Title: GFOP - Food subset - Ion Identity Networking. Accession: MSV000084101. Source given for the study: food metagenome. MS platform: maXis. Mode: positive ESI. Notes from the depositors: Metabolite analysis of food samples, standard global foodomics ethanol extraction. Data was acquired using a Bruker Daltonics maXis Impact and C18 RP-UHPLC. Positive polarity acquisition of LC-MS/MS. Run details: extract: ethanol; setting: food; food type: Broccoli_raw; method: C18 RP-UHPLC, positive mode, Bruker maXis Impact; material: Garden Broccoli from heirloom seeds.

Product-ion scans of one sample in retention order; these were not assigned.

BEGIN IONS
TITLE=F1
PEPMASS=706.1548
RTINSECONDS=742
706.1528 100
467.3113 4
END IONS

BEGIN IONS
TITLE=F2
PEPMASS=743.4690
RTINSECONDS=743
148.9982 100
743.4691 81
617.4598 78
618.4631 36
595.4778 27
465.2412 18
596.4821 13
167.0085 9
619.4677 7
635.4713 5
END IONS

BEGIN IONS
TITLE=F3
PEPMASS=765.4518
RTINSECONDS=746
765.4509 100
595.4769 35
323.1990 14
487.2240 14
596.4831 13
465.2425 10
335.2607 7
170.9813 5
488.2278 4
324.2020 4
END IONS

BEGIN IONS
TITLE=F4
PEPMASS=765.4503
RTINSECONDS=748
765.4503 100
595.4788 27
323.1980 19
487.2233 13
465.2417 11
596.4813 9
170.9804 7
335.2603 5
488.2315 3
324.2021 3
END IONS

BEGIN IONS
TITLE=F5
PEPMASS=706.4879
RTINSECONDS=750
706.4863 100
579.4399 4
148.9988 3
END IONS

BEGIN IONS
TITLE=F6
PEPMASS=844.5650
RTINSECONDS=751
124.0873 100
595.4749 70
596.4805 35
125.0850 27
123.0934 16
844.5567 13
465.2448 7
335.2631 7
183.0418 5
597.4852 4
END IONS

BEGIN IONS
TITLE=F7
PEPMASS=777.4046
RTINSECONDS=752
595.4782 100
335.1538 62
225.0439 50
279.0898 28
337.1498 28
227.0380 24
243.0522 21
189.0062 21
336.1534 19
596.4800 19
END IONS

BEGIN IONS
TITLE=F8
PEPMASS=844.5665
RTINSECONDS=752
124.0872 100
595.4774 68
596.4775 31
125.0829 29
123.0913 13
121.1008 7
597.4789 5
127.0865 4
261.2232 4
317.2504 4
END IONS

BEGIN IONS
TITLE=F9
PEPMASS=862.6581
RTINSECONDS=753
862.6602 100
634.4498 43
635.4520 20
196.0584 11
636.4557 4
671.4713 2
139.0892 1
637.4583 1
672.4590 1
END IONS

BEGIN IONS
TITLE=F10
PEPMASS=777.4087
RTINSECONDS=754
595.4747 100
335.1548 86
279.0883 38
243.0546 29
596.4805 27
227.0569 27
225.0436 27
189.0039 25
337.1487 24
336.1576 18
END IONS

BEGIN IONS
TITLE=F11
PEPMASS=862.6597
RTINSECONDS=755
862.6600 100
634.4491 38
635.4539 17
196.0591 9
636.4600 3
197.0603 1
END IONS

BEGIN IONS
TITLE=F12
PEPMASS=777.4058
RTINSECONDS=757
595.4750 100
335.1542 98
225.0413 45
281.0842 27
189.0071 27
337.1480 27
227.0363 24
279.0891 24
203.0198 24
336.1564 20
END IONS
